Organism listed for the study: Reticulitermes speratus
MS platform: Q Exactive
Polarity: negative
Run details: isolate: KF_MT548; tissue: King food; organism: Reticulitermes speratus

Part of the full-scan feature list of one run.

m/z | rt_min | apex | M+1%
535.7953 | 40.53 | 5.4e4 | -
465.7894 | 40.53 | 4.5e4 | -
507.8005 | 40.53 | 4.3e4 | -
348.8615 | 40.53 | 3.9e4 | -
623.7532 | 40.53 | 3.4e4 | -
553.7460 | 40.53 | 3.3e4 | -
595.7582 | 40.53 | 2.7e4 | 37
390.8724 | 40.53 | 2.5e4 | -
509.8011 | 40.53 | 2.5e4 | -
232.9324 | 40.53 | 2.5e4 | -
537.7722 | 40.53 | 2.1e4 | -
432.8229 | 40.53 | 2.1e4 | -
525.8111 | 40.53 | 2.1e4 | -
570.7713 | 40.53 | 1.9e4 | -
549.7521 | 40.53 | 1.9e4 | -
436.8179 | 40.53 | 1.9e4 | -
463.7708 | 40.53 | 1.6e4 | -
617.7394 | 40.53 | 1.5e4 | -
621.7343 | 40.53 | 1.5e4 | -
637.7085 | 40.53 | 1.4e4 | -
551.8473 | 40.53 | 1.4e4 | -
483.8364 | 40.53 | 1.2e4 | -
479.7449 | 40.53 | 1.2e4 | -
543.7856 | 40.53 | 1.0e4 | -
519.8589 | 40.53 | 8.2e3 | -
485.8915 | 40.57 | 8.0e3 | -
648.7792 | 40.60 | 8.6e3 | -
349.9138 | 40.70 | 2.5e4 | -
524.7644 | 40.70 | 9.9e3 | -
451.8488 | 40.70 | 8.4e3 | 40
888.7092 | 40.70 | 8.4e3 | -
529.8014 | 40.76 | 9.1e3 | -
752.7341 | 40.81 | 3.0e4 | -
558.8064 | 40.81 | 2.0e4 | -
548.8415 | 40.81 | 8.6e3 | -
603.7993 | 40.81 | 8.3e3 | -
502.8459 | 40.84 | 3.4e4 | -
770.7067 | 40.84 | 8.3e3 | -
511.7951 | 40.90 | 6.2e4 | -
352.8556 | 40.90 | 2.4e4 | -
596.7650 | 40.90 | 8.1e3 | -
281.9132 | 40.96 | 1.6e4 | -
342.1197 | 40.96 | 9.7e3 | -
380.8459 | 41.10 | 8.0e4 | -
532.7959 | 41.10 | 7.9e4 | -
568.8358 | 41.10 | 7.9e4 | -
600.7840 | 41.10 | 6.8e4 | -
400.9116 | 41.10 | 6.0e4 | 8
652.7980 | 41.10 | 5.0e4 | -
668.7722 | 41.10 | 4.9e4 | -
455.8653 | 41.10 | 4.7e4 | -
366.8696 | 41.10 | 4.5e4 | -
282.9078 | 41.10 | 4.5e4 | -
381.8622 | 41.10 | 3.8e4 | -
552.8619 | 41.10 | 3.7e4 | -
450.8319 | 41.10 | 3.6e4 | -
468.8995 | 41.10 | 3.5e4 | -
464.8076 | 41.10 | 3.5e4 | -
338.8688 | 41.10 | 3.4e4 | -
533.8136 | 41.10 | 3.2e4 | -
465.8244 | 41.10 | 3.1e4 | -
636.8239 | 41.10 | 3.1e4 | -
684.7459 | 41.10 | 3.1e4 | -
534.7943 | 41.10 | 3.1e4 | -
298.8818 | 41.10 | 3.0e4 | -
354.8431 | 41.10 | 3.0e4 | -
418.8836 | 41.10 | 2.4e4 | -
720.7858 | 41.10 | 2.0e4 | -
642.7697 | 41.10 | 1.9e4 | -
474.8449 | 41.10 | 1.8e4 | -
804.7479 | 41.10 | 1.7e4 | -
620.8501 | 41.10 | 1.5e4 | -
686.7440 | 41.10 | 1.5e4 | -
492.8166 | 41.10 | 1.5e4 | -
607.8156 | 41.10 | 1.5e4 | -
466.8062 | 41.10 | 1.4e4 | -
704.8119 | 41.10 | 1.3e4 | -
685.7614 | 41.10 | 1.2e4 | -
535.8106 | 41.10 | 1.2e4 | -
626.7950 | 41.10 | 1.1e4 | -
401.9289 | 41.10 | 1.0e4 | -
753.7491 | 41.10 | 1.0e4 | -
542.8332 | 41.10 | 1.0e4 | -
521.2178 | 41.10 | 1.0e4 | -
888.7097 | 41.10 | 9.9e3 | -
920.6594 | 41.10 | 9.5e3 | -
701.7364 | 41.10 | 9.4e3 | -
543.8042 | 41.10 | 9.3e3 | -
638.8229 | 41.10 | 8.8e3 | -
744.7038 | 41.10 | 8.1e3 | -
653.8137 | 41.10 | 8.1e3 | -
316.9495 | 41.13 | 4.9e4 | -
350.8955 | 41.13 | 3.5e4 | -
384.9377 | 41.13 | 1.6e4 | -
265.9519 | 41.13 | 1.4e4 | -
324.8920 | 41.13 | 8.7e3 | -
338.8793 | 41.22 | 9.1e3 | -
334.9574 | 41.30 | 8.3e3 | -
440.8024 | 41.33 | 1.3e4 | -
563.1326 | 41.33 | 1.0e4 | -
664.7536 | 41.33 | 8.8e3 | -
469.7839 | 41.41 | 8.4e4 | -
557.8372 | 41.41 | 7.6e4 | -
511.7950 | 41.41 | 5.2e4 | -
352.8557 | 41.41 | 4.6e4 | -
365.8754 | 41.41 | 1.6e4 | -
389.8753 | 41.41 | 1.0e4 | -
366.9065 | 41.41 | 8.6e3 | -
257.9145 | 41.41 | 8.0e3 | -
242.9400 | 41.48 | 1.1e4 | -
501.8499 | 41.51 | 1.2e4 | -
370.8170 | 41.51 | 1.1e4 | -
519.8374 | 41.51 | 9.0e3 | -
352.8555 | 41.54 | 3.3e4 | -
523.7829 | 41.54 | 8.1e3 | -
710.7572 | 41.57 | 1.0e4 | -
434.8576 | 41.64 | 3.7e4 | -
539.7909 | 41.64 | 2.5e4 | -
536.8877 | 41.64 | 1.1e4 | -
433.8761 | 41.67 | 2.8e4 | -
281.9259 | 41.67 | 2.6e4 | -
255.1249 | 41.74 | 8.7e3 | -
406.8566 | 41.77 | 2.3e4 | -
614.8300 | 41.77 | 1.1e4 | -
486.8721 | 41.80 | 1.7e4 | -
238.9325 | 41.80 | 1.3e4 | -
700.7211 | 41.86 | 1.2e4 | -
603.7993 | 41.86 | 8.2e3 | -
537.7955 | 41.92 | 4.5e4 | -
390.8727 | 41.92 | 3.2e4 | -
348.8615 | 41.92 | 2.9e4 | -
420.8422 | 41.92 | 2.6e4 | -
436.8179 | 41.92 | 2.3e4 | -
366.9074 | 41.92 | 2.1e4 | -
257.9204 | 41.92 | 1.6e4 | -
596.7626 | 41.92 | 1.5e4 | -
591.7671 | 41.92 | 1.4e4 | -
428.8281 | 41.92 | 9.8e3 | -
363.8783 | 41.92 | 8.6e3 | -
588.7670 | 41.92 | 8.6e3 | -
237.9311 | 41.92 | 8.0e3 | -
570.8343 | 41.96 | 1.8e4 | -
674.7178 | 41.96 | 1.1e4 | -
770.7068 | 41.96 | 9.1e3 | -
568.7762 | 41.99 | 6.2e4 | -
509.8008 | 41.99 | 5.4e4 | -
586.7453 | 41.99 | 3.7e4 | -
328.9055 | 41.99 | 1.8e4 | -
536.7959 | 41.99 | 1.8e4 | -
432.8230 | 41.99 | 1.4e4 | -
325.9082 | 41.99 | 1.2e4 | -
414.8633 | 41.99 | 1.1e4 | -
646.7797 | 42.11 | 8.3e3 | -
769.7239 | 42.30 | 8.1e3 | -
469.7842 | 42.36 | 5.9e4 | -
498.7890 | 42.36 | 4.0e4 | -
586.8084 | 42.36 | 3.2e4 | -
511.7953 | 42.36 | 3.1e4 | -
601.8017 | 42.36 | 2.2e4 | -
820.7222 | 42.36 | 2.2e4 | 27
585.8276 | 42.36 | 1.7e4 | -
704.8122 | 42.36 | 1.5e4 | -
379.1583 | 42.36 | 1.4e4 | -
738.7585 | 42.36 | 1.4e4 | -
726.7320 | 42.36 | 1.2e4 | -
788.7747 | 42.36 | 1.2e4 | -
701.7374 | 42.36 | 9.2e3 | -
852.6720 | 42.36 | 9.2e3 | -
714.7673 | 42.36 | 8.4e3 | -
602.7825 | 42.39 | 3.0e4 | -
804.7481 | 42.39 | 1.9e4 | -
508.7901 | 42.39 | 1.6e4 | -
333.9408 | 42.39 | 1.3e4 | -
888.7102 | 42.39 | 9.9e3 | -
569.8532 | 42.43 | 9.1e3 | -
810.6956 | 42.43 | 8.5e3 | -
658.7436 | 42.46 | 1.4e4 | -
619.7724 | 42.46 | 7.9e3 | -
518.8198 | 42.50 | 4.4e4 | -
736.7604 | 42.50 | 3.7e4 | -
768.7082 | 42.50 | 1.8e4 | -
742.7063 | 42.50 | 1.4e4 | -
644.7667 | 42.50 | 1.2e4 | -
550.7688 | 42.50 | 1.1e4 | -
826.6707 | 42.50 | 1.1e4 | -
753.7477 | 42.50 | 1.0e4 | -
872.7363 | 42.50 | 9.7e3 | -
390.8834 | 42.50 | 9.4e3 | -
707.7519 | 42.50 | 9.2e3 | -
722.7849 | 42.50 | 9.0e3 | -
392.9246 | 42.50 | 8.8e3 | -
422.8429 | 42.63 | 8.4e3 | -
297.9000 | 42.66 | 3.4e4 | -
382.8439 | 42.66 | 2.2e4 | -
257.1042 | 42.66 | 8.1e3 | -
551.7850 | 42.68 | 9.1e3 | -
638.8225 | 42.68 | 8.6e3 | -
542.8332 | 42.68 | 8.2e3 | -
439.8911 | 42.75 | 1.5e4 | -
395.7830 | 42.85 | 1.6e4 | -
490.7582 | 42.85 | 1.2e4 | -
520.7792 | 42.85 | 1.1e4 | -
670.7098 | 42.85 | 9.6e3 | -
554.7486 | 42.85 | 8.6e3 | -
414.8636 | 42.85 | 7.9e3 | -
507.8008 | 42.89 | 6.8e4 | -
568.7758 | 42.89 | 6.2e4 | -
509.8012 | 42.89 | 5.1e4 | 26
420.8426 | 42.89 | 2.8e4 | -
668.7118 | 42.89 | 2.8e4 | -
362.9428 | 42.89 | 8.3e3 | -
584.7498 | 42.92 | 8.2e4 | -
537.7952 | 42.92 | 5.4e4 | -
582.7506 | 42.92 | 5.3e4 | -
623.7535 | 42.92 | 5.1e4 | -
595.7578 | 42.92 | 4.4e4 | -
566.7765 | 42.92 | 4.4e4 | -
607.7787 | 42.92 | 4.3e4 | -
533.7783 | 42.92 | 4.2e4 | -
449.8506 | 42.92 | 4.2e4 | -
504.7821 | 42.92 | 4.2e4 | -
586.7463 | 42.92 | 3.7e4 | -
514.8401 | 42.92 | 3.3e4 | -
525.8113 | 42.92 | 2.9e4 | -
512.8392 | 42.92 | 2.6e4 | -
650.7380 | 42.92 | 2.5e4 | -
617.7393 | 42.92 | 2.5e4 | -
636.7634 | 42.92 | 1.8e4 | -
638.7599 | 42.92 | 1.5e4 | -
391.8543 | 42.92 | 1.4e4 | -
341.8822 | 42.92 | 1.3e4 | -
476.8425 | 42.92 | 1.1e4 | -
543.8579 | 42.92 | 1.0e4 | -
481.7989 | 42.92 | 9.9e3 | -
441.8186 | 42.92 | 9.7e3 | -
425.9926 | 42.92 | 9.6e3 | -
556.8179 | 42.92 | 9.2e3 | -
691.7778 | 42.92 | 8.7e3 | -
372.8145 | 42.92 | 8.3e3 | -
371.8331 | 42.92 | 8.1e3 | -
381.8501 | 42.92 | 8.0e3 | -
618.7571 | 42.95 | 1.3e4 | -
553.7461 | 42.98 | 7.2e4 | -
555.8420 | 43.02 | 5.0e4 | -
537.7721 | 43.02 | 4.8e4 | -
366.9076 | 43.02 | 2.9e4 | -
390.8726 | 43.02 | 2.8e4 | -
436.8172 | 43.02 | 2.5e4 | -
416.8487 | 43.02 | 2.0e4 | -
669.7877 | 43.05 | 1.5e4 | -
346.8752 | 43.05 | 1.1e4 | -
472.8546 | 43.05 | 1.0e4 | -
249.1507 | 43.15 | 1.0e4 | -
348.8614 | 43.17 | 4.7e4 | -
656.7191 | 43.17 | 4.4e4 | -
660.7140 | 43.17 | 4.1e4 | -
390.8725 | 43.17 | 3.7e4 | -
515.7908 | 43.17 | 3.5e4 | -
416.8486 | 43.17 | 2.4e4 | -
232.9323 | 43.17 | 2.0e4 | -
432.8226 | 43.17 | 1.9e4 | -
252.9174 | 43.17 | 1.3e4 | -
484.8368 | 43.17 | 1.1e4 | -
572.7931 | 43.17 | 1.1e4 | -
619.7954 | 43.17 | 9.1e3 | -
265.1493 | 43.17 | 8.9e3 | -
241.9472 | 43.17 | 8.3e3 | -
452.9256 | 43.17 | 8.0e3 | -
568.7760 | 43.24 | 8.4e4 | -
607.7790 | 43.24 | 7.8e4 | -
467.7887 | 43.24 | 7.8e4 | -
623.7535 | 43.24 | 7.5e4 | -
537.7722 | 43.24 | 6.9e4 | -
652.7384 | 43.24 | 6.8e4 | -
555.8421 | 43.24 | 6.5e4 | -
529.8061 | 43.24 | 6.3e4 | -
621.7346 | 43.24 | 5.8e4 | -
509.8016 | 43.24 | 5.7e4 | -
549.7520 | 43.24 | 5.7e4 | -
595.7578 | 43.24 | 5.3e4 | 42
504.7818 | 43.24 | 4.9e4 | -
582.7505 | 43.24 | 4.6e4 | -
533.7783 | 43.24 | 4.6e4 | -
463.7710 | 43.24 | 4.6e4 | -
637.7088 | 43.24 | 4.2e4 | -
551.8465 | 43.24 | 4.1e4 | -
570.7711 | 43.24 | 3.8e4 | 39
479.7451 | 43.24 | 3.8e4 | -
420.8430 | 43.24 | 3.7e4 | -
663.7463 | 43.24 | 3.3e4 | -
525.8117 | 43.24 | 3.3e4 | -
654.7326 | 43.24 | 3.2e4 | -
436.8177 | 43.24 | 3.1e4 | -
668.7116 | 43.24 | 3.0e4 | -
571.8895 | 43.24 | 2.6e4 | -
617.7402 | 43.24 | 2.6e4 | -
691.7417 | 43.24 | 2.3e4 | -
395.7829 | 43.24 | 2.2e4 | -
636.7647 | 43.24 | 2.1e4 | -
670.7101 | 43.24 | 2.1e4 | -
635.7120 | 43.24 | 2.0e4 | -
605.7840 | 43.24 | 2.0e4 | -
547.7332 | 43.24 | 1.9e4 | -
257.9203 | 43.24 | 1.6e4 | -
463.7943 | 43.24 | 1.6e4 | -
638.7602 | 43.24 | 1.6e4 | -
705.6965 | 43.24 | 1.5e4 | -
525.8484 | 43.24 | 1.4e4 | -
430.8375 | 43.24 | 1.4e4 | -
575.7923 | 43.24 | 1.2e4 | -
588.7672 | 43.24 | 1.2e4 | -
634.7649 | 43.24 | 9.6e3 | -
277.0129 | 43.24 | 8.5e3 | -
388.8914 | 43.24 | 8.3e3 | -
325.9082 | 43.24 | 8.0e3 | -
428.8285 | 43.24 | 8.0e3 | -
616.7576 | 43.27 | 3.1e4 | -
670.7710 | 43.27 | 1.8e4 | -
424.8290 | 43.27 | 1.6e4 | -
576.7784 | 43.27 | 1.5e4 | -
265.9392 | 43.27 | 1.5e4 | -
433.8630 | 43.27 | 1.4e4 | -
592.7530 | 43.27 | 1.3e4 | -
788.7743 | 43.27 | 1.2e4 | -
704.8121 | 43.27 | 1.1e4 | -
408.8543 | 43.27 | 9.8e3 | -
753.7492 | 43.27 | 9.6e3 | -
742.7072 | 43.27 | 9.2e3 | -
563.1323 | 43.27 | 8.7e3 | -
569.8536 | 43.27 | 8.7e3 | -
603.7987 | 43.27 | 8.6e3 | -
728.7294 | 43.27 | 8.6e3 | -
476.8430 | 43.27 | 8.1e3 | -
365.8879 | 43.31 | 4.8e4 | -
684.7460 | 43.31 | 2.9e4 | -
536.8877 | 43.31 | 1.5e4 | -
822.7216 | 43.31 | 1.1e4 | -
501.8498 | 43.31 | 1.0e4 | -
644.7669 | 43.31 | 9.3e3 | -
650.7392 | 43.34 | 2.0e4 | -
501.8653 | 43.34 | 2.0e4 | -
512.8390 | 43.34 | 1.9e4 | -
359.9758 | 43.34 | 1.7e4 | -
591.7674 | 43.34 | 1.1e4 | -
578.7923 | 43.34 | 1.1e4 | -
439.8210 | 43.34 | 8.9e3 | -
523.7831 | 43.46 | 1.1e4 | -
407.1899 | 43.46 | 8.6e3 | -
543.8044 | 43.46 | 8.6e3 | -
519.8375 | 43.46 | 8.3e3 | -
251.1493 | 43.54 | 9.6e3 | -
489.8118 | 43.67 | 8.2e3 | -
266.9338 | 43.72 | 2.1e4 | -
322.8948 | 43.72 | 2.0e4 | -
242.9399 | 43.75 | 9.1e3 | -
338.8790 | 43.75 | 8.4e3 | -
525.7811 | 43.75 | 8.0e3 | -
637.7081 | 43.91 | 4.6e4 | -
621.7345 | 43.91 | 4.1e4 | -
617.7401 | 43.91 | 3.3e4 | -
483.8363 | 43.91 | 2.7e4 | -
705.6957 | 43.91 | 2.4e4 | -
656.7189 | 43.91 | 2.1e4 | -
531.7596 | 43.91 | 1.8e4 | -
504.7645 | 43.91 | 1.7e4 | -
605.7828 | 43.91 | 1.3e4 | -
588.7684 | 43.91 | 1.1e4 | -
738.7592 | 43.91 | 1.1e4 | -
467.8225 | 43.91 | 1.0e4 | -
453.8699 | 43.91 | 9.5e3 | -
619.7958 | 43.91 | 9.1e3 | -
414.8633 | 43.91 | 8.9e3 | -
888.7109 | 43.91 | 8.3e3 | -
564.8167 | 43.91 | 8.1e3 | -
553.7461 | 43.95 | 8.0e4 | -
623.7528 | 43.95 | 7.8e4 | -
507.8007 | 43.95 | 7.5e4 | -
467.7885 | 43.95 | 6.1e4 | -
652.7386 | 43.95 | 6.1e4 | -
549.7521 | 43.95 | 4.8e4 | -
529.8053 | 43.95 | 4.4e4 | -
463.7709 | 43.95 | 4.3e4 | -
586.7453 | 43.95 | 4.3e4 | -
636.7631 | 43.95 | 2.3e4 | -
566.7771 | 43.95 | 2.3e4 | -
543.7856 | 43.95 | 2.3e4 | -
436.8173 | 43.95 | 2.2e4 | -
366.9075 | 43.95 | 1.7e4 | -
505.8062 | 43.95 | 1.5e4 | -
441.7889 | 43.95 | 1.1e4 | -
512.8391 | 43.95 | 1.0e4 | -
369.8721 | 43.95 | 8.7e3 | -
241.9472 | 43.95 | 8.0e3 | -
607.7788 | 43.98 | 8.1e4 | -
595.7572 | 43.98 | 7.1e4 | 23
537.7956 | 43.98 | 6.7e4 | -
509.8005 | 43.98 | 6.6e4 | 27
533.7785 | 43.98 | 6.3e4 | -
525.8109 | 43.98 | 5.2e4 | -
537.7719 | 43.98 | 4.7e4 | -
